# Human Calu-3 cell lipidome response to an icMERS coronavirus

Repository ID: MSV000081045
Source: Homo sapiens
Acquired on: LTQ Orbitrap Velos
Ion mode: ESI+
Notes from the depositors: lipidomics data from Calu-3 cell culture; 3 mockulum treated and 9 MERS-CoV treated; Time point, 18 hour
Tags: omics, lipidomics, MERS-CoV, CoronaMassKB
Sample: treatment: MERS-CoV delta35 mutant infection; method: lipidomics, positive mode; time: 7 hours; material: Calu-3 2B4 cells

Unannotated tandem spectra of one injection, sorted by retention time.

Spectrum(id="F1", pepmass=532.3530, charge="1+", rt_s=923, msms=[(431.289, 27), (487.370, 100), (515.480, 4), (532.349, 22)])

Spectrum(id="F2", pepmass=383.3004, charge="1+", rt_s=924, msms=[(195.080, 10), (239.221, 7), (247.267, 12), (251.214, 16), (255.199, 8), (261.137, 62), (263.275, 6), (295.194, 8), (309.212, 27), (320.238, 10), (323.298, 28), (324.194, 8), (325.327, 32), (327.239, 15), (337.367, 7), (341.197, 6), (365.306, 100), (366.318, 15)])

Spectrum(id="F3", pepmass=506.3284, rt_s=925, msms=[(128.953, 9), (320.114, 5), (321.116, 5), (375.172, 13), (376.175, 63), (377.178, 100), (432.238, 11), (433.240, 46), (489.303, 12)])

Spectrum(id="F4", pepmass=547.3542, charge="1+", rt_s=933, msms=[(207.981, 6), (487.344, 20), (505.474, 11), (529.502, 22), (530.445, 100)])

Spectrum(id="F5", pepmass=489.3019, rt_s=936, msms=[(210.111, 7), (320.112, 8), (321.114, 7), (375.171, 8), (376.175, 62), (377.178, 100), (415.205, 5), (432.237, 8), (433.241, 36)])

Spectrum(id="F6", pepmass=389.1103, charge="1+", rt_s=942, msms=[(120.996, 8), (175.084, 8), (177.083, 13), (255.199, 17), (269.190, 8), (297.093, 8), (328.196, 8), (329.288, 27), (331.064, 22), (332.234, 8), (333.194, 24), (343.263, 12), (345.275, 8), (347.190, 11), (353.275, 16), (361.240, 9), (371.111, 100), (372.344, 20)])

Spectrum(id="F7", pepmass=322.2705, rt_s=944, msms=[(150.879, 5), (165.061, 4), (193.136, 7), (194.108, 4), (198.069, 8), (207.132, 4), (235.183, 4), (238.215, 4), (261.260, 7), (262.185, 4), (265.081, 4), (266.117, 5), (286.331, 4), (287.188, 11), (303.243, 42), (304.231, 59), (305.248, 57), (322.267, 100)])

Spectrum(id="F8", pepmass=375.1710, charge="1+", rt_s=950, msms=[(263.047, 47), (319.109, 100), (375.172, 60)])

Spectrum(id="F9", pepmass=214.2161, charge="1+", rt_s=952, msms=[(74.084, 13), (88.125, 77), (88.917, 15), (99.061, 7), (99.982, 11), (102.078, 100), (114.134, 17), (116.008, 23), (128.171, 6), (130.055, 21), (141.016, 7), (157.135, 12), (158.059, 34), (172.126, 12), (179.068, 31), (195.141, 10), (196.129, 55), (197.104, 71)])

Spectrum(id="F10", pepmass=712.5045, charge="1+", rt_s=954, msms=[(319.109, 27), (375.172, 100), (431.234, 12)])

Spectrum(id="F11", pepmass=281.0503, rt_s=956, msms=[(165.113, 4), (221.116, 33), (245.247, 43), (246.235, 20), (263.249, 100), (264.235, 42)])

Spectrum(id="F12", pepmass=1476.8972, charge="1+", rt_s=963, msms=[(531.619, 13), (701.318, 23), (949.209, 47), (967.747, 49), (969.662, 35), (1143.422, 9), (1418.154, 27), (1421.926, 35), (1459.553, 100)])

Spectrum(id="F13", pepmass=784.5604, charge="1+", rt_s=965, msms=[(245.262, 4), (263.164, 5), (280.218, 9), (281.214, 6), (298.250, 100), (431.268, 4), (487.318, 19), (728.561, 40), (766.544, 51)])

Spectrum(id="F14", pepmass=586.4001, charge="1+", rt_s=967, msms=[(431.205, 25), (486.523, 6), (487.292, 100), (525.336, 12), (526.312, 61), (527.371, 8), (530.333, 10), (544.315, 16), (545.375, 17), (550.963, 5), (563.365, 6), (567.564, 8), (568.440, 32), (569.525, 21)])

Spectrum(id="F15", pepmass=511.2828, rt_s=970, msms=[(453.274, 17), (454.260, 100), (455.300, 28), (493.432, 7), (502.909, 5)])

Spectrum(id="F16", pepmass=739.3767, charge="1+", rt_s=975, msms=[(385.206, 37), (441.262, 40), (487.372, 53), (488.478, 100), (520.389, 37), (545.483, 81), (599.273, 56), (641.551, 42), (654.097, 64), (655.343, 46), (657.300, 50), (679.097, 49), (681.322, 41), (695.208, 61), (702.871, 48), (703.497, 40), (721.492, 99), (722.446, 91)])

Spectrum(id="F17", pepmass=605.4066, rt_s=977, msms=[(265.270, 7), (509.276, 8), (520.318, 6), (545.236, 5), (546.382, 21), (547.382, 100), (587.426, 14), (588.378, 9)])

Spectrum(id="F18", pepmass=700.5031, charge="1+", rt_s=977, msms=[(90.027, 4), (128.954, 6), (209.208, 4), (227.201, 16), (281.844, 5), (307.106, 9), (319.109, 26), (363.173, 12), (375.171, 100), (420.853, 4), (421.953, 5), (431.231, 9), (441.214, 4), (446.959, 5), (531.256, 9), (576.098, 4), (675.040, 4)])

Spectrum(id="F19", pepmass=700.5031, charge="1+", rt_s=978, msms=[(227.231, 6), (431.265, 24), (475.327, 31), (487.356, 100), (519.181, 6), (640.361, 5), (642.554, 6), (665.375, 5), (682.562, 5)])

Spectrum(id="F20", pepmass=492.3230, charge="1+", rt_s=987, msms=[(195.012, 15), (436.408, 5), (474.660, 22), (475.382, 100), (483.974, 6)])

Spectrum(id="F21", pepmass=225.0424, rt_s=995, msms=[(95.085, 4), (105.033, 7), (151.124, 6), (165.055, 5), (166.958, 7), (168.138, 4), (182.154, 8), (184.889, 7), (207.032, 4), (207.081, 9), (207.174, 4), (208.032, 8), (209.029, 100), (211.008, 18)])

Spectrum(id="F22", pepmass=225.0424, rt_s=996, msms=[(109.099, 5), (123.096, 6), (165.106, 4), (183.071, 5), (189.223, 11), (207.093, 45), (208.145, 23), (209.003, 100), (211.001, 19)])

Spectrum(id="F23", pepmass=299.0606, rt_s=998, msms=[(245.230, 7), (246.219, 8), (263.236, 28), (264.240, 26), (280.277, 47), (281.259, 100), (282.233, 40), (283.059, 9)])

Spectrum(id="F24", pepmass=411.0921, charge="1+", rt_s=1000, msms=[(217.072, 28), (256.283, 18), (312.352, 6), (318.263, 15), (323.295, 11), (333.277, 8), (351.165, 21), (354.245, 51), (355.182, 18), (365.323, 7), (375.322, 8), (392.296, 92), (393.322, 100), (394.427, 48), (395.307, 19), (396.354, 6), (402.270, 9), (402.892, 9)])

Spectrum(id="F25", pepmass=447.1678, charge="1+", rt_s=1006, msms=[(141.068, 9), (176.912, 4), (215.053, 9), (222.983, 13), (241.107, 7), (258.963, 14), (271.164, 18), (279.046, 25), (289.173, 7), (307.206, 5), (335.101, 100), (389.331, 5), (391.081, 99), (429.410, 13), (430.865, 11)])

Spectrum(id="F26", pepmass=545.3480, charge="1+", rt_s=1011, msms=[(184.011, 17), (184.981, 5), (399.171, 5), (441.339, 9), (459.326, 29), (460.094, 10), (461.196, 4), (485.224, 100), (486.289, 5), (487.275, 8), (489.284, 6), (500.221, 6), (503.276, 5), (510.093, 5), (513.324, 7), (526.441, 6), (527.382, 61), (528.365, 21)])

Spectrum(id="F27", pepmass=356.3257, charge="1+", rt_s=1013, msms=[(121.936, 29), (128.954, 48), (144.150, 34), (149.060, 44), (163.090, 36), (192.023, 31), (215.135, 38), (217.124, 43), (268.995, 56), (287.008, 61), (321.257, 100), (328.090, 89), (329.092, 44), (329.134, 97), (339.230, 54)])

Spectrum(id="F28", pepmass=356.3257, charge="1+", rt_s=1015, msms=[(175.141, 17), (217.116, 17), (227.145, 17), (269.222, 28), (273.039, 12), (283.111, 15), (287.200, 17), (297.095, 21), (298.286, 13), (299.261, 13), (301.149, 27), (311.246, 30), (321.292, 40), (329.175, 17), (339.334, 100), (340.314, 42), (341.023, 18), (349.025, 25)])

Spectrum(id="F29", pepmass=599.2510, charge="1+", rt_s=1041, msms=[(181.026, 5), (184.073, 14), (227.047, 4), (283.109, 10), (313.120, 52), (369.182, 19), (487.128, 18), (543.191, 100), (599.253, 33)])

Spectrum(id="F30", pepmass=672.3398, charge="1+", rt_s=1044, msms=[(459.447, 5), (531.507, 4), (560.609, 6), (561.318, 13), (574.721, 6), (587.300, 4), (588.243, 6), (613.355, 5), (614.776, 8), (617.285, 100), (628.904, 5), (637.513, 6), (654.467, 13), (655.568, 35)])

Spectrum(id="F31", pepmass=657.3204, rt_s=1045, msms=[(95.085, 4), (128.954, 7), (181.026, 12), (284.112, 9), (313.121, 22), (314.123, 22), (315.125, 15), (369.182, 17), (370.186, 25), (371.188, 23), (488.130, 10), (489.135, 9), (544.195, 46), (545.196, 100), (572.278, 9), (600.258, 13), (601.259, 79), (657.318, 18)])

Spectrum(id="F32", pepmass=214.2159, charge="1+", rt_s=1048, msms=[(99.048, 16), (111.111, 17), (114.011, 46), (123.134, 22), (127.986, 26), (133.103, 11), (141.003, 11), (150.112, 26), (154.127, 16), (155.177, 11), (157.130, 12), (158.079, 82), (168.072, 14), (172.158, 32), (172.967, 10), (178.870, 39), (196.198, 89), (197.201, 100)])

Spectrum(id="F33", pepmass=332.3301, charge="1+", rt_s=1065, msms=[(91.024, 33), (148.916, 9), (149.916, 13), (175.222, 11), (207.093, 10), (246.952, 14), (247.844, 17), (259.240, 8), (271.170, 10), (272.324, 40), (274.238, 10), (276.159, 16), (288.345, 10), (296.314, 34), (297.304, 10), (314.285, 60), (315.343, 100), (316.254, 43)])

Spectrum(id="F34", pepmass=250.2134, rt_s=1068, msms=[(109.083, 11), (138.080, 12), (161.092, 23), (166.109, 24), (175.068, 28), (176.094, 21), (177.105, 11), (179.126, 16), (190.112, 17), (192.171, 15), (193.141, 28), (194.184, 35), (204.221, 12), (208.229, 21), (214.208, 16), (215.214, 44), (232.195, 95), (233.201, 100)])

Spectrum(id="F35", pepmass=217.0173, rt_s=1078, msms=[(105.027, 7), (107.114, 8), (119.068, 35), (121.090, 49), (123.143, 20), (133.003, 68), (135.036, 42), (147.031, 90), (149.133, 16), (155.081, 31), (157.031, 69), (157.891, 12), (161.062, 100), (173.063, 44), (175.144, 73), (176.049, 30), (189.116, 45), (199.161, 38)])

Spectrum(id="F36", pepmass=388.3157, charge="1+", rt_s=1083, msms=[(266.271, 7), (269.281, 14), (303.371, 4), (304.346, 5), (328.359, 15), (329.286, 5), (330.240, 5), (331.190, 6), (332.262, 8), (343.328, 8), (345.067, 6), (356.333, 5), (360.310, 4), (370.352, 44), (371.246, 100)])

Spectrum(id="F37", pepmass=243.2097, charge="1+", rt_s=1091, msms=[(109.026, 9), (118.998, 7), (121.019, 18), (123.070, 6), (131.005, 20), (133.016, 15), (135.034, 18), (145.036, 37), (147.033, 34), (149.078, 12), (159.056, 45), (161.044, 47), (173.069, 100), (175.072, 19), (187.079, 85), (201.112, 41), (215.138, 37), (225.220, 6)])

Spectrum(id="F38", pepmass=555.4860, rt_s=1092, msms=[(243.139, 20), (261.153, 30), (278.181, 100), (328.168, 5), (537.399, 6), (538.437, 10)])

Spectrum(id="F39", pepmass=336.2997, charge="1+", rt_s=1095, msms=[(171.948, 15), (186.065, 10), (191.173, 13), (197.218, 15), (200.149, 13), (206.222, 10), (226.057, 9), (238.011, 14), (249.268, 9), (273.254, 15), (276.149, 16), (280.191, 38), (291.246, 28), (294.287, 12), (300.257, 17), (301.184, 10), (318.299, 100), (319.278, 61)])

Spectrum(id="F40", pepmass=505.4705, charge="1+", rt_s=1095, msms=[(94.911, 20), (95.085, 31), (102.056, 19), (118.080, 26), (125.141, 22), (128.953, 98), (164.919, 26), (166.089, 50), (184.072, 33), (251.089, 21), (267.831, 23), (322.118, 23), (360.737, 25), (365.296, 44), (422.159, 100)])

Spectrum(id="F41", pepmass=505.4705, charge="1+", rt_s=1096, msms=[(243.269, 14), (261.238, 32), (262.226, 26), (278.197, 64), (279.253, 83), (363.302, 24), (365.345, 76), (393.261, 64), (419.268, 25), (422.199, 47), (424.262, 22), (446.016, 29), (447.376, 18), (448.432, 26), (450.268, 15), (470.249, 14), (488.361, 86), (489.332, 100)])

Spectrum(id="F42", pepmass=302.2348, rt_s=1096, msms=[(109.103, 1), (132.087, 1), (148.903, 1), (153.829, 1), (167.827, 1), (169.172, 1), (302.236, 100)])

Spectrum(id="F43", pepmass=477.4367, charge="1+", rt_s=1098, msms=[(209.131, 5), (221.210, 5), (231.073, 5), (250.214, 100), (292.732, 5), (303.910, 5), (327.008, 5), (344.711, 5), (410.049, 5)])

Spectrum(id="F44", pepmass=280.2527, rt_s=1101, msms=[(165.161, 4), (244.230, 10), (245.230, 39), (262.271, 25), (263.247, 100)])

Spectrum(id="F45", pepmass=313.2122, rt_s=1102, msms=[(123.067, 7), (148.966, 9), (154.098, 9), (172.196, 8), (215.193, 10), (235.147, 7), (239.230, 10), (241.253, 12), (253.226, 21), (257.186, 18), (267.107, 12), (271.211, 13), (277.308, 16), (278.305, 9), (285.313, 41), (294.270, 26), (295.206, 100), (296.271, 26)])

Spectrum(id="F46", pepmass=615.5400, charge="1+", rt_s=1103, msms=[(140.143, 19), (348.286, 1), (364.282, 2), (460.412, 5), (475.397, 1), (476.406, 9), (486.427, 1), (501.415, 1), (502.418, 5), (503.417, 11), (615.542, 100)])

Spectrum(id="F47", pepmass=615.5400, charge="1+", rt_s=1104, msms=[(364.306, 4), (460.484, 10), (475.459, 6), (476.485, 38), (502.514, 24), (503.484, 100), (504.482, 13)])

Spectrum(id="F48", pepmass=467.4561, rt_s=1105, msms=[(103.990, 4), (228.180, 63), (240.177, 100), (353.161, 27), (353.964, 14), (362.129, 9), (362.978, 4), (393.305, 6), (407.410, 11), (409.357, 4), (431.368, 6), (449.335, 32), (450.318, 9)])

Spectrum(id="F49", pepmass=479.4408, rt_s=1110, msms=[(228.272, 7), (235.099, 6), (250.140, 50), (251.161, 78), (252.153, 100), (272.985, 9), (318.211, 6), (365.371, 6), (367.127, 15), (391.342, 7), (405.397, 7), (417.490, 6), (419.284, 95), (420.373, 73), (421.264, 17), (422.288, 5), (461.404, 46), (462.428, 22)])

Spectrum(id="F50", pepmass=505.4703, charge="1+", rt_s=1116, msms=[(243.199, 17), (261.241, 19), (278.254, 100), (364.372, 8), (445.429, 4), (487.486, 16), (488.390, 17)])

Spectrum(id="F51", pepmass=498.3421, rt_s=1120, msms=[(104.070, 6), (184.030, 22), (185.030, 10), (186.038, 6), (478.431, 4), (479.409, 21), (480.412, 100)])

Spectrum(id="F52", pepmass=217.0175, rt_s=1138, msms=[(95.083, 12), (111.129, 11), (119.122, 19), (121.005, 15), (133.112, 50), (135.036, 20), (147.060, 69), (149.056, 14), (155.064, 60), (157.030, 100), (158.010, 16), (160.133, 11), (161.043, 68), (173.043, 43), (175.123, 46), (176.032, 24), (189.185, 28), (199.170, 65)])

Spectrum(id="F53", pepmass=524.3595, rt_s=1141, msms=[(184.073, 100), (185.077, 22), (186.078, 15), (273.180, 15), (274.183, 12)])

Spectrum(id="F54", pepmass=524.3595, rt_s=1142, msms=[(183.993, 100), (184.991, 36), (185.990, 23), (273.138, 12), (274.202, 8), (339.325, 5), (504.447, 4), (506.437, 96), (507.392, 5)])

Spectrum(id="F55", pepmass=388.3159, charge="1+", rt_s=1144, msms=[(111.922, 23), (124.103, 3), (129.932, 12), (133.086, 10), (207.091, 3), (216.824, 3), (269.251, 4), (300.229, 21), (303.277, 3), (328.226, 4), (340.169, 5), (352.021, 4), (353.947, 3), (388.320, 100)])

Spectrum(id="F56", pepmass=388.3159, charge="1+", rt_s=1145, msms=[(235.214, 6), (262.299, 4), (265.180, 6), (273.161, 7), (314.301, 9), (328.251, 25), (329.262, 6), (331.278, 6), (332.168, 12), (343.344, 5), (346.182, 9), (347.223, 7), (352.211, 5), (353.237, 6), (370.318, 44), (371.207, 100), (374.310, 6)])

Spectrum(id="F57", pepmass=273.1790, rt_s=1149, msms=[(109.028, 8), (133.031, 11), (135.095, 11), (147.082, 12), (149.068, 11), (159.127, 11), (163.140, 11), (175.120, 6), (177.088, 11), (189.101, 13), (199.170, 13), (203.076, 20), (213.193, 11), (215.216, 19), (217.135, 46), (231.271, 7), (245.221, 24), (255.288, 100)])

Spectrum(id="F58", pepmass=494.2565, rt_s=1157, msms=[(104.107, 100), (113.965, 8), (184.073, 38), (184.910, 7), (213.269, 7), (242.040, 7), (267.162, 23), (281.724, 6), (285.175, 15), (402.356, 7), (405.294, 7), (406.412, 8), (435.178, 18)])

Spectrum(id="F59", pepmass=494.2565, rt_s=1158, msms=[(104.122, 7), (216.994, 10), (267.093, 23), (279.262, 7), (300.161, 42), (409.073, 19), (434.363, 16), (435.397, 23), (436.402, 12), (438.259, 9), (448.363, 7), (452.876, 8), (458.544, 19), (459.454, 11), (475.572, 39), (476.466, 100), (477.453, 72), (485.456, 8)])

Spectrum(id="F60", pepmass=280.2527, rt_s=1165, msms=[(244.264, 8), (245.225, 39), (262.274, 24), (263.259, 100)])

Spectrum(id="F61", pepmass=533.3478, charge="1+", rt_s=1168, msms=[(271.092, 11), (280.304, 11), (392.393, 20), (413.385, 24), (421.283, 11), (451.223, 15), (471.765, 9), (473.460, 55), (474.416, 19), (475.317, 10), (477.388, 15), (487.168, 46), (488.378, 9), (497.462, 28), (503.101, 13), (515.521, 100), (516.463, 48), (524.876, 33)])

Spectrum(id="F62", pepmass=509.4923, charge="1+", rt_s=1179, msms=[(122.831, 43), (133.993, 42), (141.060, 45), (184.073, 100), (184.140, 44), (219.208, 48), (229.213, 37), (255.248, 53), (267.984, 33), (289.969, 40), (311.819, 36), (463.889, 41)])

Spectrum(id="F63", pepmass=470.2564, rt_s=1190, msms=[(159.065, 14), (217.018, 100), (316.164, 12), (316.269, 17), (396.421, 15)])

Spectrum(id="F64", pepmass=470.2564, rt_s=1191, msms=[(216.960, 100), (276.232, 8), (452.394, 15), (453.427, 9)])

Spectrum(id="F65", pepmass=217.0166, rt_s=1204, msms=[(95.126, 7), (105.140, 7), (111.108, 9), (119.082, 10), (128.908, 9), (132.950, 30), (147.121, 73), (155.067, 62), (157.009, 64), (161.100, 66), (173.100, 68), (174.102, 8), (175.050, 69), (175.976, 19), (189.153, 30), (198.087, 7), (199.152, 100), (200.105, 16)])

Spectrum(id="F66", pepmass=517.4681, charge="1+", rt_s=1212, msms=[(238.093, 45), (264.257, 11), (417.393, 11), (432.043, 12), (433.107, 10), (443.447, 8), (457.340, 24), (458.769, 19), (459.490, 25), (461.406, 30), (473.324, 10), (475.373, 20), (481.467, 12), (482.433, 12), (487.451, 8), (499.481, 77), (500.405, 33), (517.466, 100)])

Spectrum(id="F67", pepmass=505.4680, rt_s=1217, msms=[(128.954, 34), (134.830, 8), (184.073, 100), (198.974, 33), (203.985, 7), (238.974, 9), (255.804, 7), (257.958, 8), (264.231, 11), (268.822, 7), (376.166, 7), (416.722, 8), (432.237, 12), (446.274, 17), (462.254, 19), (465.238, 14), (480.857, 9)])

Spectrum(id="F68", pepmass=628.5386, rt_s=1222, msms=[(460.411, 14), (583.516, 100), (628.537, 57)])

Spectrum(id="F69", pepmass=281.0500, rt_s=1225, msms=[(179.169, 5), (245.195, 38), (246.286, 20), (262.282, 4), (263.206, 100), (264.208, 46)])

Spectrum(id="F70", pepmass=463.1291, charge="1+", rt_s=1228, msms=[(193.064, 16), (255.244, 10), (297.207, 7), (342.307, 7), (389.348, 8), (391.354, 6), (401.326, 8), (403.437, 24), (404.398, 11), (405.369, 10), (417.449, 6), (419.410, 15), (420.371, 12), (427.378, 18), (444.397, 32), (445.428, 100), (446.322, 36), (454.381, 6)])

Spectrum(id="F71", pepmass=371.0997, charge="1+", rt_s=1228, msms=[(116.968, 21), (149.045, 9), (195.036, 51), (266.999, 63), (268.949, 4), (268.978, 5), (281.051, 17), (285.010, 100), (287.164, 4), (299.061, 10), (315.159, 11), (355.070, 20)])

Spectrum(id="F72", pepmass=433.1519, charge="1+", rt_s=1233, msms=[(215.128, 12), (223.056, 8), (244.998, 9), (271.218, 10), (279.129, 31), (321.067, 27), (335.207, 82), (377.132, 100)])

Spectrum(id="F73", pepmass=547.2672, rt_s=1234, msms=[(220.852, 10), (292.252, 10), (293.205, 11), (306.151, 16), (461.659, 7), (462.298, 9), (465.004, 7), (485.487, 8), (487.324, 18), (488.523, 5), (489.388, 23), (490.357, 29), (491.268, 100), (511.616, 8), (524.770, 6), (528.470, 17), (529.357, 61), (530.514, 29)])

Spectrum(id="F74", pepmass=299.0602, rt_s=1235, msms=[(95.085, 66), (109.101, 88), (169.839, 55), (222.231, 62), (234.217, 60), (239.237, 94), (280.262, 100), (280.299, 100), (281.266, 84), (282.280, 83)])
